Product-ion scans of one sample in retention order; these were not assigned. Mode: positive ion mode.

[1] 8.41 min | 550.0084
115.955:3320  133.970:2830  182.952:1736  209.054:1132  225.936:1774  247.933:1207  301.354:1283  311.901:1472  431.484:1207  433.930:1396  438.047:1434  503.183:1510  518.251:1321  526.993:10000  527.516:1849  528.001:3020  539.000:1396  547.391:1660

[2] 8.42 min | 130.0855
88.037:1177  102.090:1357  106.992:1222  113.966:769  116.985:860  119.010:1583  121.963:2307  127.010:1628  130.085:10000

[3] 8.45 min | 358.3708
98.975:1132  107.963:1022  134.008:1058  145.016:1168  145.060:1132  166.941:985  192.913:1022  201.978:1168  258.022:1168  292.822:1022  296.906:1460  308.157:1350  311.133:1825  312.956:1204  321.108:1204  323.202:1241  348.732:1132  358.370:10000

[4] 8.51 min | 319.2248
84.959:1245  107.967:1060  121.096:1383  147.118:1521  164.843:1198  188.919:1152  266.988:1060  267.123:968  272.861:1843  277.194:922  279.101:1475  279.814:1014  286.177:922  291.895:968  297.005:1936  299.109:1383  306.897:1290  319.222:10000

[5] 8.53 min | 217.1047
130.997:450  132.954:450  133.926:2153  149.005:468  149.976:674  151.939:731  165.986:487  167.024:1068  169.949:506  172.954:412  176.948:468  183.178:543  191.107:543  191.988:487  194.985:543  195.092:618  195.118:843  217.106:10000

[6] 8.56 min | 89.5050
77.997:852  79.012:310  85.002:329  86.005:1046  87.002:10000  87.090:281

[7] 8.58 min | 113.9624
90.909:334  90.946:3518  91.000:1207  92.002:465  93.102:494  98.939:378  100.005:581  100.944:320  103.003:305  108.957:334  113.963:10000

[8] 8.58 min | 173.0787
84.077:263  101.020:320  109.954:355  128.102:263  131.928:2345  132.934:332  132.953:252  139.018:252  149.005:298  149.939:3513  150.011:458  150.974:229  151.936:240  152.985:298  155.964:446  156.077:286  167.954:263  173.079:10000

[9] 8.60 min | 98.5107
78.000:674  82.997:387  86.000:519  87.003:8608  87.115:342  88.950:232  90.945:177  95.010:298  95.033:188  96.008:10000  97.007:342

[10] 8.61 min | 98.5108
77.000:379  77.996:337  80.936:284  82.994:295  86.005:873  87.003:10000  88.002:190  90.945:263  96.008:4768

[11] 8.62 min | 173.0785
92.920:330  109.960:459  131.929:3875  132.012:459  132.957:344  133.927:574  137.969:430  148.985:488  149.939:3557  150.011:703  151.941:588  153.954:459  155.975:746  161.066:330  162.007:473  163.945:344  167.950:1750  173.079:10000

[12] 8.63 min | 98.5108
77.998:652  80.930:443  86.006:559  86.976:245  87.002:10000  90.008:385  96.008:7109  96.095:280  96.104:350

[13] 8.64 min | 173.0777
111.115:205  115.037:172  121.007:323  126.031:312  126.971:205  131.928:2156  131.999:356  133.921:172  148.939:248  148.976:172  149.940:3406  149.989:162  150.009:356  150.981:129  161.035:226  167.962:496  168.022:312  173.078:10000

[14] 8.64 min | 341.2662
105.034:821  117.047:704  131.021:821  146.105:880  173.080:968  199.086:704  229.000:909  247.047:704  248.058:821  249.002:997  256.880:704  258.051:762  260.965:997  264.081:880  266.905:1085  285.976:762  294.720:1144  341.267:10000

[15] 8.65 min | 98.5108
77.997:2886  79.017:442  82.995:410  86.004:1404  87.002:10000  87.080:536  87.105:189  88.005:489  90.945:647  95.006:189  95.953:410  96.007:8799  97.009:931

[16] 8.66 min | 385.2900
95.013:498  134.098:466  140.990:466  157.959:515  205.017:450  216.976:450  230.016:515  262.877:450  272.899:450  297.187:418  308.968:434  350.061:530  355.998:450  363.252:418  365.290:434  382.952:482  383.238:547  385.295:10000

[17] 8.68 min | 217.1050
117.069:503  133.926:443  135.926:423  136.962:684  151.940:1248  160.883:463  169.948:905  170.949:563  174.953:1831  176.911:1167  176.953:624  184.092:503  194.000:443  194.090:463  194.985:443  195.019:865  197.013:704  217.104:10000

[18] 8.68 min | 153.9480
81.067:6506  95.016:3131  109.957:5059  111.969:2772  111.981:3494  113.955:2892  131.963:2048  134.957:4097  142.948:1687  149.960:2048  151.938:2409  153.946:10000

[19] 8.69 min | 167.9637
84.958:2566  89.057:620  102.968:3496  103.954:1416  105.963:2301  107.930:929  125.951:1637  125.987:5708  126.965:487  143.999:6240  144.947:1327  149.025:840  149.948:2212  151.086:1814  151.946:2566  152.100:1017  162.004:1017  167.961:10000

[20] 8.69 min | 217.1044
81.068:773  83.084:751  103.051:584  121.009:480  135.923:522  145.987:522  146.990:480  151.934:1670  160.945:584  161.095:480  169.072:605  174.980:543  176.909:1211  177.010:647  181.037:480  195.003:773  207.122:626  217.105:10000

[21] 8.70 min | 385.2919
90.054:823  95.082:1525  96.932:884  122.062:915  142.978:823  155.956:975  176.977:854  186.926:1006  200.917:884  281.013:945  288.934:915  292.904:1067  321.905:1067  343.146:945  359.827:1250  363.107:854  368.288:1097  385.293:10000

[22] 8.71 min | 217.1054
80.948:486  127.123:602  134.913:695  135.923:509  141.971:1227  149.013:486  151.938:2477  161.933:810  166.946:695  174.952:1689  174.994:949  175.940:440  176.971:533  176.999:555  189.872:695  191.022:533  192.963:486  217.105:10000

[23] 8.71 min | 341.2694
149.940:1326  153.127:1044  164.020:1004  183.002:1205  220.103:1085  222.902:1245  235.983:1326  262.895:1285  263.864:1245  270.176:1245  282.046:1004  283.110:1124  291.998:1486  296.902:1285  301.229:1205  317.054:1205  332.134:1124  341.268:10000

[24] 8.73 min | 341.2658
133.074:663  143.091:663  151.939:1548  163.040:688  214.862:786  221.190:688  239.101:712  251.985:737  273.149:836  292.881:663  293.864:663  297.007:663  301.942:688  308.929:663  319.837:663  328.406:688  338.861:786  341.269:10000

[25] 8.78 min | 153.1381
107.959:1646  108.960:714  109.957:745  111.962:652  113.958:963  121.044:839  133.925:901  134.996:776  147.943:931  148.973:559  153.137:10000

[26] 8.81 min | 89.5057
85.991:187  86.005:336  87.003:10000  87.078:299

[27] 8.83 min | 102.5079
78.998:808  79.016:5718  87.992:839  88.021:10000  91.000:5181  97.027:5361  100.007:778  100.027:808

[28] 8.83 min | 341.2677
123.090:302  123.120:409  138.956:312  150.997:263  184.004:282  185.005:253  197.050:321  212.149:253  214.903:253  231.156:526  233.133:360  260.891:263  282.286:477  301.317:321  305.242:292  307.200:302  331.214:273  341.268:10000

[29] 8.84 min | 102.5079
79.016:9951  85.028:1415  85.063:1610  88.023:10000  90.999:4927  91.999:1317  97.027:4097  98.026:1464  99.005:1659  100.002:2878

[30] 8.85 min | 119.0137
76.931:1603  85.005:2735  90.901:3395  95.005:3114  108.013:10000

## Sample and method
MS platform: maXis
Run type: blank
Project: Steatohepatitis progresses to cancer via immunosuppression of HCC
